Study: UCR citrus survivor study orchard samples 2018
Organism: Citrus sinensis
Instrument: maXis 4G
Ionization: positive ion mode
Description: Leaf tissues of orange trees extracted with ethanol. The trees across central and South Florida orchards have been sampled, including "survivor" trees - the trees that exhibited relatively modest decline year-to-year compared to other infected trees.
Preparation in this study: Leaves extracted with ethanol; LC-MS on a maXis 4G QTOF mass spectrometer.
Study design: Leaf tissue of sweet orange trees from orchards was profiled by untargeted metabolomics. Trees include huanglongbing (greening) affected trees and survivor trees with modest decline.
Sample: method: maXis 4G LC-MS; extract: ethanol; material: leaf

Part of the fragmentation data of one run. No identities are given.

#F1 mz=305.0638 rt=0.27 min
305.0651 ... 1.000 | 283.0312 ... 0.034 | 193.0492 ... 0.069 | 163.1202 ... 0.048 | 162.1123 ... 0.275 |
160.0963 ... 0.185 | 145.1045 ... 0.117 | 144.1019 ... 0.999 | 142.0841 ... 0.040 | 114.0564 ... 0.032

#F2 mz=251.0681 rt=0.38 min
251.0694 ... 1.000 | 235.0909 ... 0.059 | 229.0854 ... 0.086 | 206.0280 ... 0.064 | 205.0436 ... 0.060 |
204.0867 ... 0.127 | 171.0403 ... 0.057 | 136.0621 ... 0.143 | 115.0940 ... 0.072 | 107.0480 ... 0.060

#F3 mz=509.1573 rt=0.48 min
299.0902 ... 0.112 | 289.0876 ... 0.131 | 282.0823 ... 0.136 | 281.0787 ... 1.000 | 268.1024 ... 0.111 |
252.0707 ... 0.095 | 251.0685 ... 0.415 | 245.1177 ... 0.099 | 182.0799 ... 0.119 | 136.0624 ... 0.117

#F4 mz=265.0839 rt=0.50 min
265.0872 ... 0.042 | 229.0836 ... 0.067 | 163.0600 ... 0.187 | 145.0494 ... 0.450 | 136.0623 ... 1.000 |
127.0384 ... 0.114 | 119.0340 ... 0.045 | 97.0259 ... 0.053 | 87.0440 ... 0.041 | 85.0281 ... 0.374

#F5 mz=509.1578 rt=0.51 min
299.0883 ... 0.236 | 289.0905 ... 0.125 | 282.0810 ... 0.270 | 281.0796 ... 1.000 | 269.0791 ... 0.131 |
268.1041 ... 0.141 | 265.0823 ... 0.093 | 252.0695 ... 0.121 | 251.0693 ... 0.845 | 136.0610 ... 0.303

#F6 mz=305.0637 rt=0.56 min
305.0659 ... 1.000 | 290.0832 ... 0.461 | 259.0961 ... 0.466 | 229.0896 ... 0.259 | 223.0459 ... 0.247 |
205.0459 ... 0.255 | 147.1171 ... 0.263 | 146.0590 ... 0.421 | 120.0808 ... 0.255 | 86.0959 ... 0.251

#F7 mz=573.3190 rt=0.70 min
349.1396 ... 0.367 | 346.2434 ... 0.182 | 345.2404 ... 1.000 | 327.1583 ... 0.158 | 285.1153 ... 0.066 |
244.1755 ... 0.111 | 243.1736 ... 0.196 | 229.0896 ... 0.106 | 125.0594 ... 0.160 | 81.0309 ... 0.172

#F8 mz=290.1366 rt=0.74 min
290.1379 ... 1.000 | 275.0755 ... 0.189 | 269.0804 ... 0.200 | 252.0758 ... 0.148 | 251.0679 ... 0.857 |
230.1181 ... 0.392 | 229.0852 ... 0.523 | 202.0869 ... 0.314 | 200.0847 ... 0.332 | 172.0784 ... 0.196

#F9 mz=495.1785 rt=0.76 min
493.1308 ... 0.161 | 327.1585 ... 0.102 | 268.1049 ... 0.090 | 267.1001 ... 0.347 | 266.0828 ... 0.124 |
265.0837 ... 1.000 | 251.0693 ... 0.312 | 229.0832 ... 0.087 | 166.0866 ... 0.149 | 120.0814 ... 0.117

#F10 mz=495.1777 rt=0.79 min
493.1292 ... 0.288 | 327.1615 ... 0.112 | 285.1114 ... 0.119 | 269.0779 ... 0.099 | 267.0998 ... 0.451 |
266.0848 ... 0.144 | 265.0844 ... 1.000 | 251.0685 ... 0.250 | 166.0856 ... 0.167 | 120.0817 ... 0.139

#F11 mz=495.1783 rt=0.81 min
493.1313 ... 0.171 | 327.1584 ... 0.148 | 269.0764 ... 0.085 | 268.1013 ... 0.096 | 267.0999 ... 0.545 |
266.0864 ... 0.131 | 265.0844 ... 1.000 | 251.0709 ... 0.337 | 166.0881 ... 0.219 | 120.0812 ... 0.108

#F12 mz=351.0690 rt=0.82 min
351.0713 ... 1.000 | 349.1410 ... 0.865 | 227.2015 ... 0.067 | 190.1175 ... 0.078 | 190.0830 ... 0.166 |
147.0459 ... 0.077 | 143.0172 ... 0.064 | 122.0938 ... 0.093 | 121.0263 ... 0.072 | 105.0344 ... 0.136

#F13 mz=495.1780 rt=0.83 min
493.1275 ... 0.163 | 327.1588 ... 0.098 | 269.0800 ... 0.082 | 268.1017 ... 0.086 | 267.0988 ... 0.499 |
266.0891 ... 0.157 | 265.0832 ... 1.000 | 251.0723 ... 0.293 | 166.0857 ... 0.135 | 120.0803 ... 0.142

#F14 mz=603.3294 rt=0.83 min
349.1403 ... 0.755 | 346.2441 ... 0.304 | 345.2401 ... 1.000 | 327.1597 ... 0.492 | 289.0866 ... 0.204 |
281.1270 ... 0.162 | 281.0748 ... 0.175 | 243.1723 ... 0.554 | 125.0596 ... 0.137 | 81.0314 ... 0.252

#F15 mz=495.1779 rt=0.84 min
493.1282 ... 0.105 | 285.1103 ... 0.078 | 269.0763 ... 0.057 | 268.1035 ... 0.036 | 267.1004 ... 0.394 |
266.0878 ... 0.142 | 265.0836 ... 1.000 | 251.0684 ... 0.239 | 147.0445 ... 0.036 | 120.0807 ... 0.054

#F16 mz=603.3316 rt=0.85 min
379.0634 ... 0.275 | 349.1443 ... 0.615 | 346.2453 ... 0.237 | 345.2408 ... 1.000 | 327.1606 ... 0.214 |
281.0781 ... 0.230 | 243.1742 ... 0.348 | 229.0886 ... 0.263 | 125.0555 ... 0.294 | 81.0299 ... 0.278

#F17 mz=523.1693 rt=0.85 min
281.0781 ... 0.793 | 267.0994 ... 0.457 | 267.0680 ... 0.170 | 265.0842 ... 1.000 | 259.0955 ... 0.583 |
245.1162 ... 0.216 | 229.0869 ... 0.201 | 205.0990 ... 0.260 | 188.0714 ... 0.634 | 147.0424 ... 0.322

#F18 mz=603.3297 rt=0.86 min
379.0598 ... 0.269 | 349.1411 ... 0.696 | 346.2454 ... 0.501 | 345.2408 ... 1.000 | 327.1584 ... 0.221 |
289.0982 ... 0.216 | 281.0803 ... 0.162 | 243.1714 ... 0.521 | 229.0825 ... 0.401 | 81.0309 ... 0.161

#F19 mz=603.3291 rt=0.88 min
349.1432 ... 0.377 | 346.2462 ... 0.283 | 345.2386 ... 1.000 | 337.0531 ... 0.136 | 327.1590 ... 0.450 |
289.1034 ... 0.162 | 259.0972 ... 0.145 | 243.1729 ... 0.234 | 147.0426 ... 0.174 | 125.0573 ... 0.160

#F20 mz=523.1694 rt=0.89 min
299.0865 ... 0.300 | 281.0805 ... 0.393 | 267.0976 ... 0.419 | 265.0836 ... 1.000 | 259.0948 ... 0.362 |
229.0841 ... 0.280 | 206.0996 ... 0.149 | 205.1007 ... 0.373 | 189.0540 ... 0.157 | 188.0720 ... 0.262

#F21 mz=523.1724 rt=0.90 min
281.0808 ... 0.410 | 267.0988 ... 0.262 | 265.0844 ... 1.000 | 260.1066 ... 0.170 | 259.0964 ... 0.453 |
245.1150 ... 0.159 | 229.0868 ... 0.224 | 229.0487 ... 0.121 | 205.0989 ... 0.324 | 188.0698 ... 0.606

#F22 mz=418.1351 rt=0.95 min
418.1387 ... 1.000 | 398.1951 ... 0.072 | 309.0030 ... 0.082 | 244.1293 ... 0.082 | 229.0857 ... 0.072 |
201.0866 ... 0.071 | 152.0699 ... 0.511 | 136.0739 ... 0.183 | 124.1274 ... 0.109 | 108.0800 ... 0.182

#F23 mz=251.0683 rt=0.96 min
251.0689 ... 1.000 | 232.0318 ... 0.022 | 221.0418 ... 0.019 | 213.8858 ... 0.024 | 206.9997 ... 0.021 |
195.0686 ... 0.032 | 186.1032 ... 0.019 | 129.0194 ... 0.020 | 126.0537 ... 0.021 | 86.0975 ... 0.021

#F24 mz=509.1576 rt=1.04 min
300.0927 ... 0.045 | 299.0897 ... 0.214 | 282.0830 ... 0.135 | 281.0792 ... 1.000 | 269.0769 ... 0.099 |
265.0823 ... 0.103 | 252.0735 ... 0.065 | 251.0678 ... 0.479 | 225.0758 ... 0.059 | 147.0443 ... 0.032

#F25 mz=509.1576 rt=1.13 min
387.1282 ... 0.054 | 299.0875 ... 0.173 | 282.0829 ... 0.196 | 281.0794 ... 1.000 | 265.0860 ... 0.111 |
252.0742 ... 0.077 | 251.0688 ... 0.411 | 207.0632 ... 0.081 | 205.0998 ... 0.103 | 147.0431 ... 0.092

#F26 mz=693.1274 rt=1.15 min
380.0684 ... 0.230 | 379.0642 ... 1.000 | 338.0575 ... 0.103 | 337.0878 ... 0.104 | 337.0528 ... 0.536 |
233.0269 ... 0.316 | 205.0959 ... 0.062 | 169.0267 ... 0.117 | 148.0489 ... 0.057 | 147.0448 ... 0.174

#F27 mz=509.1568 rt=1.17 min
299.0890 ... 0.203 | 282.0806 ... 0.256 | 281.0791 ... 1.000 | 269.0781 ... 0.128 | 265.0803 ... 0.096 |
251.0690 ... 0.670 | 229.0845 ... 0.116 | 188.0727 ... 0.092 | 147.0439 ... 0.138 | 120.0801 ... 0.090

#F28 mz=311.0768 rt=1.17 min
311.0781 ... 0.100 | 265.0682 ... 0.074 | 229.0870 ... 0.054 | 147.0425 ... 0.059 | 137.0594 ... 0.032 |
133.0879 ... 0.033 | 119.0502 ... 0.052 | 105.0342 ... 0.172 | 92.0576 ... 0.111 | 91.0543 ... 1.000

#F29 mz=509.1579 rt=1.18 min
300.0946 ... 0.088 | 299.0917 ... 0.287 | 282.0797 ... 0.145 | 281.0804 ... 1.000 | 269.0778 ... 0.094 |
265.0866 ... 0.128 | 259.0931 ... 0.098 | 251.0698 ... 0.708 | 188.0722 ... 0.193 | 146.0635 ... 0.104

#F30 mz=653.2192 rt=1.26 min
337.0542 ... 0.406 | 298.1001 ... 0.083 | 206.0979 ... 0.156 | 205.0992 ... 0.907 | 189.0768 ... 0.159 |
188.0710 ... 1.000 | 147.0437 ... 0.113 | 146.0601 ... 0.362 | 144.0796 ... 0.049 | 118.0638 ... 0.044

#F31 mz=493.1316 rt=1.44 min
493.1305 ... 1.000 | 267.0979 ... 0.052 | 265.1556 ... 0.047 | 265.0848 ... 0.207 | 251.0710 ... 0.047 |
245.1199 ... 0.072 | 177.0546 ... 0.063 | 175.1193 ... 0.049 | 171.0965 ... 0.047 | 147.0443 ... 0.078

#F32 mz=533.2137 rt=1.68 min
533.2137 ... 0.114 | 274.0680 ... 0.031 | 259.0960 ... 0.045 | 224.0637 ... 0.123 | 223.0604 ... 1.000 |
208.0363 ... 0.049 | 207.0654 ... 0.067 | 192.0640 ... 0.028 | 190.0262 ... 0.042 | 175.0383 ... 0.027

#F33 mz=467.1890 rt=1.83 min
467.1892 ... 1.000 | 465.2211 ... 0.057 | 305.1938 ... 0.040 | 304.1886 ... 0.110 | 289.0538 ... 0.427 |
229.0852 ... 0.080 | 218.0843 ... 0.061 | 203.1824 ... 0.048 | 193.0535 ... 0.038 | 176.0692 ... 0.076

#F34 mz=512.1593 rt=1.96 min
392.1440 ... 0.032 | 391.1395 ... 0.106 | 281.0798 ... 0.061 | 251.0682 ... 0.023 | 230.0901 ... 0.170 |
229.0864 ... 1.000 | 187.0390 ... 0.052 | 175.0388 ... 0.102 | 159.0441 ... 0.022

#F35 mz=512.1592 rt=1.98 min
510.1964 ... 0.063 | 391.1380 ... 0.107 | 282.0837 ... 0.043 | 281.0793 ... 0.173 | 251.0677 ... 0.135 |
230.0902 ... 0.180 | 229.0866 ... 1.000 | 187.0369 ... 0.066 | 175.0394 ... 0.153 | 159.0442 ... 0.040

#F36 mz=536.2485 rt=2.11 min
536.2485 ... 1.000 | 534.3173 ... 0.134 | 533.3129 ... 0.311 | 281.0777 ... 0.183 | 224.0982 ... 0.099 |
223.0967 ... 0.445 | 207.0681 ... 0.173 | 152.1064 ... 0.242 | 121.0648 ... 0.279 | 121.0279 ... 0.401

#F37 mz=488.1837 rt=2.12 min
488.1824 ... 0.261 | 445.1965 ... 0.416 | 444.1950 ... 0.961 | 367.1101 ... 0.584 | 260.0975 ... 0.303 |
259.0960 ... 1.000 | 243.1006 ... 0.284 | 241.0862 ... 0.242 | 180.0669 ... 0.256 | 177.0542 ... 0.365

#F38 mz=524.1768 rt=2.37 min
524.1782 ... 1.000 | 480.1859 ... 0.050 | 277.1255 ... 0.162 | 276.1241 ... 0.661 | 265.0852 ... 0.055 |
259.1158 ... 0.067 | 258.1122 ... 0.339 | 226.0861 ... 0.086 | 204.0661 ... 0.366 | 127.0396 ... 0.055

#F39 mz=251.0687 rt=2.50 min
251.0663 ... 1.000 | 230.0522 ... 0.081 | 193.0857 ... 0.122 | 191.1045 ... 0.083 | 166.0824 ... 0.097 |
151.0381 ... 0.081 | 135.0440 ... 0.126 | 128.0359 ... 0.090 | 124.0872 ... 0.092 | 108.0940 ... 0.101

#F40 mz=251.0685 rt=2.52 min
251.0701 ... 1.000 | 238.0813 ... 0.101 | 230.0963 ... 0.111 | 177.0535 ... 0.106 | 160.0863 ... 0.116 |
139.0785 ... 0.111 | 117.0783 ... 0.101 | 115.0543 ... 0.098 | 114.0683 ... 0.091 | 105.0223 ... 0.108

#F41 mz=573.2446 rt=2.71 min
573.2435 ... 1.000 | 349.1409 ... 0.314 | 345.2418 ... 0.394 | 332.1348 ... 0.466 | 224.1069 ... 0.347 |
207.0657 ... 0.805 | 206.0441 ... 0.185 | 200.0718 ... 0.273 | 175.0391 ... 0.193 | 128.0714 ... 0.428

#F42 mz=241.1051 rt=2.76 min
241.1051 ... 1.000 | 239.0925 ... 0.111 | 201.0564 ... 0.252 | 189.0547 ... 0.817 | 175.0401 ... 0.099 |
173.0606 ... 0.198 | 159.0436 ... 0.115 | 145.0630 ... 0.098 | 131.0474 ... 0.186 | 105.0342 ... 0.237

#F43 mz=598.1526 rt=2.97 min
581.1506 ... 0.089 | 580.1405 ... 0.273 | 451.1046 ... 0.175 | 274.0623 ... 0.167 | 273.0580 ... 1.000 |
258.0353 ... 0.102 | 230.0411 ... 0.097 | 207.0658 ... 0.393 | 177.0311 ... 0.132 | 175.0406 ... 0.079

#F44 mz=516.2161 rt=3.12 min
516.2156 ... 0.159 | 473.2280 ... 0.338 | 472.2272 ... 1.000 | 367.1106 ... 0.397 | 352.1170 ... 0.207 |
337.0958 ... 0.142 | 259.0970 ... 0.195 | 254.1180 ... 0.573 | 241.0852 ... 0.174 | 105.0331 ... 0.245

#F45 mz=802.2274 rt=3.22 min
783.2108 ... 0.183 | 457.1150 ... 0.369 | 379.0825 ... 0.146 | 337.0696 ... 0.275 | 325.0704 ... 0.240 |
225.1102 ... 0.176 | 224.1067 ... 0.287 | 208.0686 ... 0.142 | 207.0656 ... 1.000 | 175.0394 ... 0.347

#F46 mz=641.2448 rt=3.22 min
376.1490 ... 0.063 | 375.1468 ... 0.122 | 357.1346 ... 0.049 | 214.0944 ... 0.126 | 213.0910 ... 1.000 |
198.0657 ... 0.045 | 195.0803 ... 0.190 | 185.0972 ... 0.062 | 167.0852 ... 0.058 | 165.0696 ... 0.045

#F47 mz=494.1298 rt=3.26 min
494.1318 ... 0.551 | 332.0741 ... 0.397 | 286.0723 ... 0.469 | 265.0833 ... 0.316 | 251.0715 ... 0.311 |
248.0990 ... 0.209 | 247.0970 ... 1.000 | 245.0793 ... 0.231 | 189.0536 ... 0.271 | 175.0390 ... 0.595

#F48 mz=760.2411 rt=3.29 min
760.2429 ... 1.000 | 675.2098 ... 0.319 | 674.2040 ... 0.853 | 656.1922 ... 0.064 | 614.1821 ... 0.086 |
451.1080 ... 0.144 | 426.1494 ... 0.069 | 391.0835 ... 0.072 | 224.1052 ... 0.089 | 207.0643 ... 0.132

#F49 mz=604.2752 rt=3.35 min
604.2748 ... 1.000 | 380.1372 ... 0.154 | 362.1228 ... 0.136 | 349.1411 ... 0.074 | 345.2385 ... 0.108 |
345.1172 ... 0.071 | 344.1124 ... 0.268 | 219.0855 ... 0.071 | 218.0804 ... 0.504 | 200.0716 ... 0.217

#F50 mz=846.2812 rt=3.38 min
243.1188 ... 0.063 | 242.1188 ... 0.384 | 234.1108 ... 0.077 | 225.1106 ... 0.150 | 224.1067 ... 1.000 |
207.0627 ... 0.098 | 177.0535 ... 0.061 | 152.0707 ... 0.124 | 134.0594 ... 0.063 | 105.0333 ... 0.213

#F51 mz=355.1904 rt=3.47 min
355.1913 ... 1.000 | 353.1512 ... 0.031 | 337.1845 ... 0.057 | 337.1117 ... 0.080 | 283.1244 ... 0.029 |
218.0893 ... 0.042 | 217.0849 ... 0.354 | 202.0615 ... 0.067 | 191.0682 ... 0.033 | 177.0606 ... 0.060

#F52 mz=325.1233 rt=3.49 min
325.1249 ... 1.000 | 307.0964 ... 0.076 | 297.1108 ... 0.075 | 293.0838 ... 0.057 | 285.1076 ... 0.051 |
271.0954 ... 0.057 | 265.0844 ... 0.404 | 241.0496 ... 0.084 | 239.0700 ... 0.123 | 134.0601 ... 0.104

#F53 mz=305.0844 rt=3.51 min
305.0878 ... 0.096 | 244.1067 ... 0.155 | 243.1013 ... 1.000 | 201.0549 ... 0.134 | 189.0556 ... 0.520 |
187.0410 ... 0.132 | 175.0397 ... 0.096 | 159.0445 ... 0.073 | 131.0504 ... 0.169 | 99.0468 ... 0.086

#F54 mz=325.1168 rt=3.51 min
307.0999 ... 0.199 | 297.1121 ... 0.319 | 285.1097 ... 0.335 | 271.0953 ... 0.273 | 266.0895 ... 0.197 |
265.0847 ... 1.000 | 255.0658 ... 0.192 | 241.0500 ... 0.228 | 239.0712 ... 0.379 | 134.0615 ... 0.263

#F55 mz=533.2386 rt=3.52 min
533.2393 ... 0.122 | 515.2237 ... 0.034 | 437.1990 ... 0.036 | 411.2171 ... 0.036 | 367.1929 ... 0.043 |
289.0897 ... 0.133 | 288.0869 ... 1.000 | 273.0638 ... 0.340 | 207.0658 ... 0.085 | 161.0602 ... 0.089

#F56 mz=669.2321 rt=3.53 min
627.2867 ... 0.075 | 443.1613 ... 0.066 | 442.1563 ... 0.256 | 441.1535 ... 1.000 | 345.2484 ... 0.068 |
310.1084 ... 0.080 | 269.0788 ... 0.205 | 252.0725 ... 0.162 | 251.0672 ... 0.713 | 207.0672 ... 0.112

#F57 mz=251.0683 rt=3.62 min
251.0654 ... 0.759 | 249.1113 ... 0.241 | 232.0977 ... 0.167 | 231.1007 ... 0.131 | 190.0583 ... 0.402 |
189.0537 ... 1.000 | 132.0526 ... 0.116 | 131.0462 ... 0.129 | 121.0307 ... 0.095 | 105.0324 ... 0.296

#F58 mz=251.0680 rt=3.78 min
251.0666 ... 1.000 | 232.0603 ... 0.102 | 221.1500 ... 0.125 | 215.1382 ... 0.092 | 206.0880 ... 0.090 |
195.0619 ... 0.087 | 184.0776 ... 0.117 | 175.1175 ... 0.092 | 135.1155 ... 0.102 | 105.0324 ... 0.566

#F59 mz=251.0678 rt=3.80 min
251.0684 ... 1.000 | 240.0251 ... 0.072 | 211.1113 ... 0.079 | 205.1643 ... 0.091 | 192.9834 ... 0.110 |
184.0113 ... 0.108 | 161.1135 ... 0.084 | 159.8615 ... 0.117 | 131.0559 ... 0.148 | 105.0323 ... 0.234

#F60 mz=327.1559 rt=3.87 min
297.1131 ... 0.690 | 285.1136 ... 0.479 | 271.0956 ... 0.618 | 241.0884 ... 0.229 | 241.0491 ... 0.523 |
239.0702 ... 1.000 | 224.1013 ... 0.231 | 223.0928 ... 0.517 | 213.0723 ... 0.234 | 211.0764 ... 0.247
